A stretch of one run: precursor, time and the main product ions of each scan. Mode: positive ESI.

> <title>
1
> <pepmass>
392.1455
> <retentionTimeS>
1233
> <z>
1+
#m/z (Th),rel_int
136.0528,347
166.0951,564
212.0760,187
226.0815,215
227.0921,186
228.0832,189
241.0772,183
254.0811,266
255.1132,643
256.0965,1000
257.0976,191
269.0997,335
283.1179,818
284.1233,666
285.1269,176
299.1143,997
300.1217,188
364.1087,319

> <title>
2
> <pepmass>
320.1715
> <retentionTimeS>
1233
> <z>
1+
#m/z (Th),rel_int
100.0474,1000
101.0464,141
104.0543,42
109.0667,68
125.0157,67
125.0610,214
136.0545,107
142.9485,230
143.0327,153
146.8160,47
151.9161,47
159.1216,197
165.8537,60
182.9074,96
198.9260,88
200.1136,127
202.9054,928
234.1090,43

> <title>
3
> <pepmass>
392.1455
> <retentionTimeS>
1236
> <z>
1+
#m/z (Th),rel_int
136.0555,317
166.0964,406
225.0785,141
226.0855,159
227.0963,217
254.0853,347
255.1149,698
256.1024,730
257.1055,173
269.1042,327
283.1186,666
284.1259,621
285.1358,141
297.1316,139
299.1149,1000
300.1173,268
335.0666,350
364.1071,124

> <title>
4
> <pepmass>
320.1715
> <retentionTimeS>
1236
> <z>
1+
#m/z (Th),rel_int
100.0462,1000
101.0569,335
105.0668,69
112.9682,126
118.9781,257
125.0574,276
128.0549,90
134.8879,168
135.9218,73
146.9317,101
149.0638,163
152.9420,96
152.9810,63
171.0632,222
191.0520,148
196.8912,244
202.9016,86
220.9130,147

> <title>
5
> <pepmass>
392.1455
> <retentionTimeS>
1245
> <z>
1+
#m/z (Th),rel_int
136.0513,252
166.0987,342
213.0792,123
225.0812,105
226.0838,147
227.0921,121
254.0811,347
255.1205,635
256.0959,863
257.0966,149
269.1017,427
282.0953,126
283.1185,732
284.1272,579
299.1135,1000
300.1194,264
335.0715,238
364.1044,143

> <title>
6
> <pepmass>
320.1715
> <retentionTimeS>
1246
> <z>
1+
#m/z (Th),rel_int
100.0485,1000
101.0417,366
107.0514,467
110.0712,286
117.0699,184
118.9261,142
126.9478,102
140.9060,150
141.0470,176
146.9154,271
149.0652,141
158.8681,106
160.9043,175
184.9267,198
202.9054,231
217.2773,113
227.1358,263
244.8855,113

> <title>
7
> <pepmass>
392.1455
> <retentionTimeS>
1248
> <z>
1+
#m/z (Th),rel_int
122.0358,120
136.0519,259
166.0959,389
225.0762,135
226.0838,188
227.0892,222
254.0823,349
255.1195,717
256.0991,565
269.1084,240
283.1188,776
284.1247,575
285.1299,120
297.1324,128
299.1141,1000
300.1212,223
335.0696,165
364.1035,226

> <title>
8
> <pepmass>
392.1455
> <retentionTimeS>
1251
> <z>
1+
#m/z (Th),rel_int
136.0476,208
137.0594,173
166.1007,535
211.0766,126
225.0715,187
226.0897,115
241.0783,175
254.0822,303
255.1221,1000
256.1008,794
269.1028,358
283.1165,781
284.1269,568
297.1385,135
299.1149,869
300.1154,253
334.0684,153
335.0696,322

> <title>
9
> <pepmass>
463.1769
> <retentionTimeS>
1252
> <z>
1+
#m/z (Th),rel_int
166.0957,59
253.0665,29
254.0792,138
255.1204,160
256.0973,59
269.0894,33
278.1187,55
282.1100,65
283.1189,1000
284.1226,218
285.1295,44
296.1191,37
299.1172,150
311.1513,240
312.1552,107
365.0882,146
392.1329,31
393.1236,39

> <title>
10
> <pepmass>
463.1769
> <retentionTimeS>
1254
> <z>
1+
#m/z (Th),rel_int
103.0536,27
166.0960,39
213.0756,27
254.0793,109
255.1211,139
256.0954,54
282.1147,102
283.1202,1000
284.1217,189
285.1320,75
293.1365,47
296.1254,33
299.1122,118
311.1508,199
312.1607,28
313.1653,38
365.0918,99
393.1274,117

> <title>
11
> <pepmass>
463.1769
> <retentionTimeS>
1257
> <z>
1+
#m/z (Th),rel_int
166.0940,49
227.1035,59
253.0800,59
254.0827,189
255.1218,73
256.1050,46
269.1393,50
278.1193,45
282.1103,46
283.1198,1000
284.1253,292
285.1301,60
299.1144,128
311.1498,203
312.1609,43
365.0869,69
366.0968,48
393.1203,43

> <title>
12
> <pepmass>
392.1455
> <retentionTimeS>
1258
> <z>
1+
#m/z (Th),rel_int
100.0485,214
105.0546,203
136.0495,256
166.0979,341
213.0753,213
226.0825,232
227.0932,345
254.0751,239
255.1233,900
256.0980,603
257.1002,266
269.1021,303
270.1024,196
283.1172,593
284.1236,292
299.1124,1000
300.1172,198
335.0657,372

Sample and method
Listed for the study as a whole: mouse, rat, dog, Homo sapiens
Instrument: 6530 QTOF
Material: liver microsomes
Time: 4 hours
Project: sildenafil 5 species in vitro 4 hours data.
MassIVE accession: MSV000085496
